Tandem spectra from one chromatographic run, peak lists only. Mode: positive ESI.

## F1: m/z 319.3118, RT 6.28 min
abundant, above 33% of base peak:
317.214
less abundant, 8-33%:
151.096 / 185.128 / 75.950 / 113.132 / 131.082 / 304.260 / 105.070 / 142.080 / 274.228 / 210.967 / 289.080 / 158.103 / 159.121 / 276.953 / 182.904 / 194.022 / 290.102 / 133.107 / 187.107 / 301.220 / 283.900 / 257.181 / 263.118 / 275.892

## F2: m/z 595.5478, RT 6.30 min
abundant, above 33% of base peak:
509.273 / 319.216 / 309.916 / 317.113 / 193.126 / 301.143 / 310.249 / 319.136 / 121.061 / 129.985 / 325.220 / 217.091 / 111.041 / 226.953 / 262.128 / 179.105 / 243.122 / 376.257 / 575.621 / 461.114 / 592.429 / 149.089 / 215.176 / 230.089 / 257.066 / 257.143 / 461.195 / 524.277 / 527.356 / 536.336 / 593.364 / 207.210 / 170.086 / 244.131 / 444.287 / 450.909

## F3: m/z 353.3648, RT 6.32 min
abundant, above 33% of base peak:
274.908 / 329.242 / 294.962 / 251.239 / 322.247 / 147.128 / 156.800 / 351.185 / 314.127 / 311.185 / 154.989 / 171.985 / 297.242 / 304.125 / 167.002 / 233.758 / 249.118 / 289.347 / 317.241 / 350.057

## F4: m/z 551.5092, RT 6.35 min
abundant, above 33% of base peak:
465.247 / 423.213 / 483.367 / 156.077 / 216.163 / 486.267 / 519.018 / 124.119 / 199.096 / 549.325 / 171.115 / 330.243 / 308.181 / 466.241 / 548.215 / 548.396 / 261.043 / 303.144 / 418.881 / 200.101 / 425.207 / 470.989 / 483.231 / 355.220 / 536.115 / 273.060 / 295.177 / 170.091 / 457.366 / 177.162 / 327.148 / 355.183 / 442.188 / 507.188 / 529.190 / 549.227

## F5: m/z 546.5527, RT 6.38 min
abundant, above 33% of base peak:
529.373 / 530.370 / 518.179 / 178.119 / 212.145 / 465.252 / 92.126 / 540.351 / 479.359 / 379.292 / 178.031 / 496.268 / 544.378 / 353.272 / 518.360 / 153.129 / 247.215 / 451.237 / 263.159 / 271.073 / 274.129 / 247.137 / 543.338 / 258.273 / 249.221 / 413.106 / 428.130 / 345.229 / 406.958 / 145.100 / 147.115 / 526.487 / 223.029 / 340.198 / 359.213 / 544.331

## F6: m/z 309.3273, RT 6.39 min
abundant, above 33% of base peak:
169.120 / 151.112 / 307.220 / 97.097 / 149.101 / 173.132 / 233.116 / 107.080 / 143.113 / 246.099 / 201.159 / 307.261 / 238.115 / 250.174 / 113.058 / 177.055 / 273.270 / 307.091

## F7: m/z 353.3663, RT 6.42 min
abundant, above 33% of base peak:
293.211 / 135.123 / 152.104 / 171.065 / 296.867 / 249.114 / 285.289 / 309.183 / 338.098 / 351.242 / 292.346 / 255.043 / 187.030 / 196.962 / 305.114 / 288.927 / 334.234 / 351.185 / 276.966 / 313.202 / 351.274 / 109.869 / 156.041 / 209.115 / 264.973 / 258.074 / 209.187 / 258.887 / 337.754 / 310.128 / 205.756 / 275.204 / 281.237

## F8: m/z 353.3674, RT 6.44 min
abundant, above 33% of base peak:
293.213 / 227.118 / 351.272 / 334.308 / 254.110 / 331.320 / 151.098 / 343.405 / 161.132 / 351.194 / 139.085 / 281.751 / 342.167 / 131.087 / 199.163 / 304.325 / 194.959 / 288.974 / 230.154 / 288.916 / 306.056 / 311.907 / 261.885 / 165.165 / 169.170 / 305.266 / 315.159 / 317.247 / 189.122 / 338.035 / 56.907 / 152.106 / 236.187 / 262.762 / 303.243 / 347.421

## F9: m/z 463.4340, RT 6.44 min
abundant, above 33% of base peak:
215.097 / 258.237 / 461.270 / 194.124 / 137.130 / 131.087 / 156.080 / 128.963 / 148.123 / 287.167 / 437.192 / 371.991 / 390.214 / 230.927 / 357.186 / 335.749 / 399.191 / 291.156 / 461.154 / 186.092 / 243.124 / 248.032 / 449.268 / 242.284 / 263.162 / 445.292 / 406.174 / 434.148 / 157.101 / 166.161 / 171.063 / 218.078 / 275.197 / 356.190 / 402.166 / 420.183

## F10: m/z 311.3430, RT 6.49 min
abundant, above 33% of base peak:
309.237 / 225.219 / 207.212
less abundant, 8-33%:
235.203 / 269.082 / 202.139 / 217.196 / 95.090 / 156.892 / 286.760 / 109.099 / 125.095 / 152.151 / 239.255 / 162.004 / 224.094 / 230.892 / 309.128 / 89.098 / 227.776 / 253.220 / 309.173 / 169.155 / 187.054 / 189.090 / 231.130 / 295.060 / 260.117 / 267.267 / 193.186 / 219.177

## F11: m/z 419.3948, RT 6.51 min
abundant, above 33% of base peak:
353.266 / 293.136 / 112.047 / 294.138 / 323.122 / 326.053 / 98.975 / 417.308 / 142.058 / 189.068 / 224.985 / 165.127 / 274.152 / 284.258 / 325.235 / 343.224 / 105.068 / 149.020 / 377.158 / 231.127 / 325.166 / 381.207 / 341.284 / 338.182 / 377.247 / 378.253 / 237.127 / 301.209 / 371.212 / 385.395 / 417.252 / 323.196 / 325.109

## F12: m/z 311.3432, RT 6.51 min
abundant, above 33% of base peak:
309.242
less abundant, 8-33%:
309.119 / 137.135 / 287.171 / 238.106 / 136.974 / 169.165 / 251.197 / 225.179 / 254.215 / 151.041 / 288.146 / 219.029 / 226.127 / 245.924 / 239.246 / 225.224 / 172.118 / 219.100 / 90.894

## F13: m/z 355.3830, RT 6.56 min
abundant, above 33% of base peak:
353.267

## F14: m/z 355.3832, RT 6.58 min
abundant, above 33% of base peak:
353.266

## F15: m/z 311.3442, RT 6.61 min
abundant, above 33% of base peak:
309.240
less abundant, 8-33%:
108.864 / 213.124 / 271.270 / 165.823
low abundance, below 8%:
240.895 / 270.314 / 163.148 / 248.975 / 135.041 / 95.083 / 206.894 / 230.960 / 109.101 / 119.085 / 272.300 / 273.256 / 213.020 / 309.130 / 309.800

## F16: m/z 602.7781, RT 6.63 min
abundant, above 33% of base peak:
270.316 / 311.254
less abundant, 8-33%:
312.256 / 271.320 / 601.255 / 543.888 / 197.102 / 405.837 / 235.076 / 361.191 / 435.152
low abundance, below 8%:
280.183 / 535.161 / 327.945 / 600.412 / 221.119 / 356.295 / 309.235 / 381.079 / 309.179 / 490.843 / 166.130 / 249.164 / 291.231 / 471.267 / 566.228 / 173.093 / 229.134 / 241.841 / 465.158 / 145.097 / 258.122 / 526.828 / 468.937

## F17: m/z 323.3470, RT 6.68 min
abundant, above 33% of base peak:
283.262 / 165.907 / 265.256 / 175.154 / 214.926 / 107.088 / 285.272 / 171.151 / 109.101 / 199.166 / 321.232 / 202.255 / 303.240 / 195.134 / 304.236 / 321.153 / 157.084 / 160.120 / 137.158 / 226.950 / 257.106 / 307.272 / 227.208 / 305.263 / 133.033 / 200.158 / 248.242 / 277.217 / 129.063 / 139.076 / 191.180 / 203.136
less abundant, 8-33%:
123.114 / 171.049 / 205.206 / 139.125

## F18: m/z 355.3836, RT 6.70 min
abundant, above 33% of base peak:
353.266

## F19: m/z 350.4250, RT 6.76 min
abundant, above 33% of base peak:
151.095 / 333.298
less abundant, 8-33%:
334.302 / 152.099 / 183.210 / 348.260 / 293.220 / 165.029 / 211.105 / 293.111
low abundance, below 8%:
290.142 / 127.146 / 215.139 / 308.075 / 146.021 / 221.122 / 107.069 / 186.918 / 109.099 / 173.098 / 227.052 / 331.276 / 270.311

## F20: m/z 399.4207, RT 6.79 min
abundant, above 33% of base peak:
397.293 / 302.886 / 208.129 / 158.115 / 320.903 / 207.100 / 119.085 / 329.262 / 335.239 / 225.143 / 269.879 / 397.741 / 222.070 / 311.317 / 105.076 / 262.952 / 321.214 / 382.323 / 333.303 / 271.139 / 332.149 / 291.047 / 293.197 / 355.192 / 261.103 / 235.198 / 341.074 / 362.167 / 135.081 / 357.216 / 211.092 / 323.255

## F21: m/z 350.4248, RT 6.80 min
abundant, above 33% of base peak:
151.096 / 333.298
less abundant, 8-33%:
334.304 / 133.087 / 152.106 / 314.224 / 142.124 / 127.151 / 151.036 / 271.263 / 291.061
low abundance, below 8%:
147.120 / 249.186 / 141.165 / 333.351 / 151.822 / 278.218 / 111.080 / 119.089 / 264.043 / 151.150 / 183.214 / 125.135 / 267.160 / 348.259 / 53.980 / 149.091 / 280.073 / 293.108 / 270.312

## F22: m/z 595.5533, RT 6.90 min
abundant, above 33% of base peak:
311.256
less abundant, 8-33%:
529.310
low abundance, below 8%:
312.262 / 196.089 / 116.947 / 139.936 / 365.229 / 199.109 / 355.284 / 515.354 / 509.190 / 592.315 / 153.090 / 272.171 / 297.247 / 222.153 / 264.131 / 288.169 / 460.885 / 509.293 / 158.964 / 287.194 / 181.085 / 287.109 / 156.117 / 250.192 / 532.161 / 559.421 / 200.096 / 311.324 / 329.153 / 385.242 / 193.122 / 163.118 / 322.191 / 364.104

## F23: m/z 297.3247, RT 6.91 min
abundant, above 33% of base peak:
289.271 / 253.213 / 257.251 / 107.071 / 181.040 / 129.058 / 187.146 / 219.053 / 135.122 / 249.091 / 183.134 / 234.228 / 155.139 / 263.242 / 166.176 / 169.129 / 258.278 / 280.230 / 155.881 / 215.787 / 249.179 / 281.243 / 225.911 / 295.224 / 245.213 / 151.146 / 237.047 / 295.285 / 161.129 / 221.157 / 258.243 / 111.120 / 214.908 / 282.302 / 149.018 / 265.247

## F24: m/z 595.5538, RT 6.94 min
abundant, above 33% of base peak:
311.255 / 309.203
less abundant, 8-33%:
312.257 / 310.204
low abundance, below 8%:
593.409 / 355.283 / 311.212 / 250.028 / 238.962 / 552.272 / 465.303 / 307.226 / 397.272 / 418.874 / 246.114 / 252.210 / 329.203 / 477.345 / 565.285 / 107.965 / 155.102 / 175.003 / 247.852 / 297.237 / 592.906 / 338.905 / 451.226 / 503.342 / 227.057 / 244.098 / 313.261 / 307.086 / 309.825 / 563.059 / 121.097 / 306.978

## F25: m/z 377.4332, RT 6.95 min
abundant, above 33% of base peak:
309.202 / 310.206
less abundant, 8-33%:
193.068 / 335.216 / 311.210 / 195.125 / 261.083 / 254.150 / 312.251 / 247.029
low abundance, below 8%:
195.062 / 351.224 / 197.135 / 356.727 / 375.239 / 327.206 / 215.121 / 174.895 / 217.069 / 298.239 / 245.110 / 178.051 / 311.254 / 297.240

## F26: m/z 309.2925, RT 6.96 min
abundant, above 33% of base peak:
221.150

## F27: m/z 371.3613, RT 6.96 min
abundant, above 33% of base peak:
310.204 / 369.300 / 309.202
less abundant, 8-33%:
108.095 / 129.063 / 141.091 / 147.125 / 145.019 / 257.179 / 183.180 / 236.245 / 311.236 / 253.146 / 319.159 / 269.095 / 301.202 / 237.148 / 243.946 / 311.224 / 214.917 / 324.191 / 327.877 / 289.271 / 111.124 / 146.014 / 245.101 / 369.261

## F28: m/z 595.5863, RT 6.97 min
abundant, above 33% of base peak:
309.204 / 311.255
less abundant, 8-33%:
310.207
low abundance, below 8%:
312.258 / 335.217 / 221.149 / 288.240 / 311.203 / 311.093

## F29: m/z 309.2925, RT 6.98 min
abundant, above 33% of base peak:
221.151 / 111.116

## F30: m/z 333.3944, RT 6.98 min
abundant, above 33% of base peak:
151.096
less abundant, 8-33%:
113.133
low abundance, below 8%:
290.203 / 165.160 / 196.145 / 115.145 / 138.134 / 289.908 / 103.042 / 180.110 / 249.048 / 268.264 / 133.084 / 127.148 / 331.266 / 109.101 / 214.918 / 313.209 / 144.997 / 330.267 / 141.164 / 152.848 / 331.095 / 111.114 / 107.084 / 174.031 / 207.169 / 218.918 / 152.094 / 183.213 / 221.214 / 170.940 / 209.135 / 250.255 / 239.166 / 262.930

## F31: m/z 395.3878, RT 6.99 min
abundant, above 33% of base peak:
195.124 / 393.208 / 238.874 / 188.070
less abundant, 8-33%:
177.111 / 309.214 / 335.217 / 267.186 / 161.011 / 393.167 / 155.108 / 335.255 / 324.105 / 133.094 / 307.119 / 104.060 / 113.020 / 169.191 / 210.112 / 269.863 / 337.290 / 343.140 / 196.131 / 229.171 / 185.076 / 172.102 / 197.063 / 299.207 / 377.331 / 378.338 / 257.183 / 379.281 / 146.103 / 231.172 / 329.732

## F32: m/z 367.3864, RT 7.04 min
abundant, above 33% of base peak:
309.204
less abundant, 8-33%:
336.166 / 365.207 / 195.124 / 215.882 / 325.182 / 343.170 / 275.280 / 313.206 / 141.087 / 158.028 / 279.196 / 293.211 / 293.283 / 151.095 / 345.205 / 328.239 / 300.889 / 350.257 / 365.270 / 122.922 / 193.158 / 309.135 / 341.245 / 199.167

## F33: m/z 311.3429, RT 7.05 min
abundant, above 33% of base peak:
309.203
less abundant, 8-33%:
235.204
low abundance, below 8%:
221.151 / 217.200 / 143.106 / 166.137 / 186.916 / 90.056 / 180.177 / 100.111 / 123.116 / 235.117 / 242.050 / 253.214 / 207.213 / 275.205 / 95.093 / 280.218 / 137.131 / 291.266 / 218.180 / 269.188 / 308.164

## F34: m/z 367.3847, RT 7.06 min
abundant, above 33% of base peak:
309.202 / 183.116 / 311.217
less abundant, 8-33%:
149.094 / 280.162 / 257.877 / 348.751 / 297.898 / 322.233 / 145.021 / 286.303 / 217.191 / 289.215 / 301.214 / 149.138 / 193.123 / 341.198 / 347.171 / 365.197 / 337.181 / 249.266 / 333.244 / 351.353

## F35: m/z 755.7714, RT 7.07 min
abundant, above 33% of base peak:
355.282
less abundant, 8-33%:
356.285
low abundance, below 8%:
354.272 / 322.250 / 158.975 / 235.138 / 383.002 / 660.324 / 713.297 / 355.346 / 422.816 / 547.391 / 573.346 / 153.085 / 157.030 / 105.068 / 302.109 / 328.178 / 421.295 / 459.326 / 691.414 / 752.508 / 391.329 / 402.847 / 673.426 / 155.121 / 224.927 / 314.370 / 336.261 / 460.192 / 584.135 / 603.343 / 262.911 / 349.201 / 420.181 / 421.226

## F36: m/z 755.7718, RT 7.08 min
abundant, above 33% of base peak:
355.282
less abundant, 8-33%:
356.284 / 226.948
low abundance, below 8%:
518.126 / 483.162 / 231.061 / 288.925 / 174.134 / 271.131 / 371.233 / 604.258 / 118.078 / 535.332 / 357.286 / 209.113 / 568.033 / 421.288 / 423.266 / 581.191 / 463.300 / 739.335 / 752.442 / 177.050 / 388.905 / 418.877 / 423.148 / 509.278 / 590.205 / 695.843 / 696.793 / 121.098 / 245.109 / 469.320 / 590.370 / 688.859 / 355.180

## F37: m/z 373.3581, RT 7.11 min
abundant, above 33% of base peak:
371.255
less abundant, 8-33%:
275.209
low abundance, below 8%:
187.074 / 240.079 / 354.340 / 343.684 / 207.058 / 345.231 / 148.987 / 251.076 / 166.969 / 256.066 / 370.299 / 147.116 / 302.200 / 195.044 / 253.231 / 309.216 / 123.123

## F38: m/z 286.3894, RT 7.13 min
abundant, above 33% of base peak:
284.331
less abundant, 8-33%:
265.168 / 255.894 / 268.300 / 269.322 / 240.240 / 261.050 / 220.929 / 141.161 / 284.294 / 111.112 / 220.092 / 199.178 / 227.237 / 107.070 / 127.145 / 267.237

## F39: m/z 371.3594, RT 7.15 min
abundant, above 33% of base peak:
369.298
less abundant, 8-33%:
257.175 / 221.867 / 226.871 / 312.999 / 335.234 / 275.195 / 273.169 / 291.212 / 285.862 / 327.206
low abundance, below 8%:
309.167 / 222.751 / 293.209 / 310.204 / 143.097 / 253.186 / 340.203 / 275.238 / 369.162 / 284.193 / 369.208 / 253.211

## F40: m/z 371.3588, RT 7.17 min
abundant, above 33% of base peak:
369.298
low abundance, below 8%:
275.189 / 311.254 / 340.177 / 310.839 / 356.298 / 369.218 / 169.158 / 293.201 / 274.200 / 286.994 / 315.009 / 331.043 / 255.159 / 257.175 / 310.197 / 299.098 / 305.787

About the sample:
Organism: Cyanobacteria
MS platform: maXis
Preparation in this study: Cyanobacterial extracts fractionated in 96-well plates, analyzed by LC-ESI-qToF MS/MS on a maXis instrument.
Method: LC-ESI-qToF MS/MS, maXis
Study: Cyanobacteria
MassIVE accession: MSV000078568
